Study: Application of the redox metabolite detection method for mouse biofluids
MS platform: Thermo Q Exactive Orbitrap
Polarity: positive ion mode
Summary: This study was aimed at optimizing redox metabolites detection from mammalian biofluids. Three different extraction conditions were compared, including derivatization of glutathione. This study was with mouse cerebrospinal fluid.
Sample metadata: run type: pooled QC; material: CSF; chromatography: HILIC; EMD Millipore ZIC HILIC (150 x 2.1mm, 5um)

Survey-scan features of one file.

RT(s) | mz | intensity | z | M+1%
5 | 74.096 | 1.1e8 | - | -
14 | 128.953 | 6.5e5 | - | -
16 | 75.100 | 4.0e6 | - | -
20 | 74.098 | 7.1e5 | - | -
22 | 74.114 | 2.0e5 | - | -
23 | 74.096 | 7.0e7 | - | -
31 | 113.107 | 6.3e5 | - | -
32 | 74.096 | 6.0e7 | - | -
35 | 74.096 | 6.5e7 | - | -
41 | 74.094 | 3.2e5 | - | -
43 | 74.096 | 5.5e7 | 1 | 0
44 | 74.113 | 1.5e5 | - | -
55 | 130.159 | 3.5e6 | - | -
61 | 74.096 | 4.4e7 | - | -
64 | 74.096 | 4.3e7 | - | -
64 | 130.159 | 3.4e6 | - | -
72 | 74.079 | 1.5e5 | - | -
87 | 130.159 | 2.5e6 | - | -
87 | 74.094 | 2.0e5 | - | -
94 | 128.953 | 8.4e5 | - | -
94 | 234.917 | 1.3e5 | - | -
96 | 171.149 | 1.4e6 | - | -
103 | 144.927 | 1.9e5 | - | -
103 | 74.094 | 1.5e5 | - | -
109 | 74.096 | 2.8e7 | - | -
109 | 237.196 | 3.5e5 | - | -
109 | 628.194 | 1.2e5 | 1 | 54
109 | 371.101 | 1.2e5 | - | -
112 | 468.974 | 3.1e5 | 1 | 18
112 | 447.135 | 2.9e5 | - | -
112 | 610.183 | 2.5e5 | 1 | 47
114 | 442.037 | 1.1e6 | 1 | 17
114 | 474.009 | 2.9e5 | 1 | 24
114 | 470.068 | 2.9e5 | 1 | 21
114 | 446.992 | 2.0e5 | - | -
114 | 684.201 | 1.5e5 | 1 | 55
115 | 449.348 | 8.8e6 | 1 | 27
115 | 393.285 | 5.6e6 | 1 | 22
115 | 421.317 | 3.5e6 | 1 | 25
115 | 376.259 | 2.0e6 | 1 | 21
